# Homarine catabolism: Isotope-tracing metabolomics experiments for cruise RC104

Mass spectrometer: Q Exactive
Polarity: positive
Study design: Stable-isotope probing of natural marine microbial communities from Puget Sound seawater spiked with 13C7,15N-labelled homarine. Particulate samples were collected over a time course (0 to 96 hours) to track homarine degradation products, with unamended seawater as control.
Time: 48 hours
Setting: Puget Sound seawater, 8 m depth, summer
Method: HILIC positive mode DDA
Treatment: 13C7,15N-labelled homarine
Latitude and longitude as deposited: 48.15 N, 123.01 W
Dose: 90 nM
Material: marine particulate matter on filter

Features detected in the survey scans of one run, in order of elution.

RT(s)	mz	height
824	126.031	1.2e4
824	165.051	9.2e3
824	154.005	8.3e3
824	142.122	7.7e3
825	212.986	3.7e4
825	99.988	1.1e4
825	236.953	9.8e3
825	138.969	8.9e3
825	438.997	7.9e3
827	292.134	1.1e4
827	403.170	8.0e3
827	304.248	7.8e3
828	284.988	3.8e4
828	125.047	8.0e3
829	171.959	4.5e4
829	96.958	2.5e4
829	273.253	1.2e4
829	517.890	8.9e3
829	242.019	8.8e3
829	241.999	8.5e3
831	120.972	3.4e4
831	62.982	1.1e4
832	95.049	4.4e4
832	334.089	1.9e4
832	390.939	1.3e4
832	512.894	8.9e3
832	375.116	8.3e3
832	206.934	7.6e3
834	195.974	5.2e4
834	237.987	5.1e4
834	328.977	3.5e4
834	232.983	2.1e4
834	201.001	1.2e4
834	497.918	8.6e3
834	104.908	8.2e3
834	137.056	8.1e3
835	141.000	6.7e4
835	240.998	3.9e4
835	304.936	1.8e4
835	164.053	1.4e4
835	162.929	1.3e4
835	307.956	1.0e4
835	212.938	8.8e3
835	392.287	8.7e3
835	164.033	8.3e3
835	269.974	8.2e3
835	179.064	7.9e3
835	143.066	7.6e3
835	224.987	7.6e3
836	396.969	2.3e4
836	157.979	2.3e4
836	255.962	1.2e4
836	523.895	1.0e4
836	113.071	7.9e3
836	222.057	7.8e3
838	130.933	2.0e4
838	237.001	1.6e4
838	197.972	1.2e4
839	254.998	1.1e4
839	135.101	1.0e4
839	139.007	9.8e3
839	214.069	8.7e3
839	63.064	8.5e3
839	364.065	8.2e3
839	327.943	8.2e3
839	243.026	7.9e3
841	241.019	2.8e4
841	98.995	2.8e4
841	239.985	2.6e4
841	247.960	2.6e4
841	261.946	1.4e4
841	396.394	1.2e4
841	123.394	1.0e4
841	319.114	8.6e3
841	225.984	7.9e3
842	223.986	2.1e4
842	219.989	2.0e4
842	412.947	1.6e4
842	453.973	1.2e4
842	144.052	1.1e4
842	142.048	1.1e4
842	147.008	8.6e3
842	352.259	8.2e3
843	239.964	2.2e4
843	173.992	2.1e4
843	496.917	2.1e4
843	128.953	1.6e4
843	290.268	8.3e3
843	324.032	7.8e3
843	286.212	7.6e3
845	253.964	2.9e4
845	154.948	1.5e4
845	225.015	1.3e4
845	222.024	1.1e4
845	300.965	8.4e3
845	163.524	7.6e3
846	221.023	3.7e4
846	238.988	2.1e4
846	140.016	1.9e4
846	136.971	1.1e4
